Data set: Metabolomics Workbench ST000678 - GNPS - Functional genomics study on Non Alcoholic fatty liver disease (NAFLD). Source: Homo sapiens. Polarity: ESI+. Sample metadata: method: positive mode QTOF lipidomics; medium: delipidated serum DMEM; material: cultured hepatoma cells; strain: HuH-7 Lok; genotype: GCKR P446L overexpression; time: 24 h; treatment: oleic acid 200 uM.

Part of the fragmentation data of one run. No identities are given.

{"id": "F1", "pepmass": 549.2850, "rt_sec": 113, "ms2": [[59.0628, 267], [104.1083, 153], [105.1060, 110], [119.0828, 389], [120.0928, 86], [133.0668, 66], [184.0698, 610], [271.1028, 94], [397.2010, 114], [398.2164, 114], [437.1916, 119], [489.2344, 268], [489.2598, 95], [490.2375, 941], [532.2767, 999], [532.3150, 99]]}

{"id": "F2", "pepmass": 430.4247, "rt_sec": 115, "ms2": [[59.0625, 18], [88.1129, 14], [119.0873, 5], [120.0781, 24], [166.0887, 13], [178.1431, 9], [189.0127, 7], [298.3435, 29], [301.1238, 6], [302.1415, 40], [323.1642, 6], [372.3433, 9], [377.3028, 9], [430.4239, 999]]}

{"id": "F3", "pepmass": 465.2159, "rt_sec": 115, "ms2": [[59.0627, 795], [119.0820, 47], [167.0571, 90], [197.0721, 106], [220.1228, 166], [223.1441, 81], [225.0692, 93], [235.1467, 999], [237.1611, 282], [281.1043, 144], [299.1164, 99], [301.1397, 183], [313.1355, 179], [331.1436, 656], [432.0939, 71], [447.3521, 48], [448.2195, 73], [465.2149, 277]]}

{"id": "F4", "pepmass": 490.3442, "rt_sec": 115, "ms2": [[59.0639, 349], [213.1141, 48], [299.2665, 57], [327.2978, 237], [427.3512, 68], [447.2386, 277], [455.3401, 850], [473.2883, 999], [488.7618, 218]]}

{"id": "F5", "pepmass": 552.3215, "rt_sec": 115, "ms2": [[88.1134, 440], [235.1464, 57], [476.2276, 148], [494.2410, 158], [552.3156, 999]]}

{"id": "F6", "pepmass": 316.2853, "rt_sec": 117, "ms2": [[69.0734, 16], [81.0737, 19], [87.0453, 66], [88.0781, 39], [88.1118, 15], [230.2425, 37], [235.2101, 19], [254.2944, 17], [256.2631, 207], [256.9663, 34], [268.3050, 37], [272.2894, 18], [280.2924, 19], [281.2439, 29], [298.3062, 315], [299.2256, 19], [299.2650, 29], [316.2856, 999]]}

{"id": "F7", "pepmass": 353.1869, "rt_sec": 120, "ms2": [[55.0568, 24], [74.0975, 23], [83.0490, 62], [95.0844, 26], [119.0853, 22], [123.1196, 30], [133.0654, 33], [147.1143, 42], [159.0224, 24], [270.1161, 48], [301.2921, 75], [308.2920, 25], [318.2924, 48], [319.2979, 178], [335.3026, 30], [336.3231, 715], [353.1844, 999]]}

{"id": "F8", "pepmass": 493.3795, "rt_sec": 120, "ms2": [[86.0953, 112], [125.0070, 115], [184.0725, 992], [215.1325, 151], [223.0522, 167], [271.2047, 141], [279.1090, 115], [321.0210, 169], [335.1725, 456], [377.0841, 482], [377.0995, 167], [397.3167, 206], [415.3107, 630], [415.3280, 403], [433.1450, 828], [433.1637, 754], [433.3255, 999], [476.2903, 150]]}

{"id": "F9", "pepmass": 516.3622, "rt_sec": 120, "ms2": [[104.1060, 22], [146.9836, 5], [161.0142, 14], [227.1261, 16], [277.1517, 11], [327.2880, 27], [329.2001, 8], [333.2948, 8], [349.2351, 16], [413.2609, 31], [456.2858, 18], [457.2796, 133], [457.3004, 142], [478.2791, 9], [481.3423, 38], [499.3382, 10], [516.3650, 999]]}

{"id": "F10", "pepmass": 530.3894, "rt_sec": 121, "ms2": [[122.0712, 816], [123.0738, 242], [126.0374, 42], [408.2941, 292], [409.2952, 999]]}

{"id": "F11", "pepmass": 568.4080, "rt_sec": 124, "ms2": [[59.0629, 59], [184.0708, 407], [492.3453, 135], [508.3072, 33], [510.3604, 999]]}

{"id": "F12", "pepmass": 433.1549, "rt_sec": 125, "ms2": [[119.0868, 13], [147.0166, 18], [147.1174, 27], [193.0396, 11], [215.1408, 22], [223.0491, 24], [244.9984, 40], [271.2033, 22], [279.1150, 29], [318.1890, 11], [321.0265, 102], [335.1740, 34], [335.1883, 13], [373.2430, 19], [377.0909, 189], [415.3266, 25], [416.2135, 81], [433.1528, 999]]}
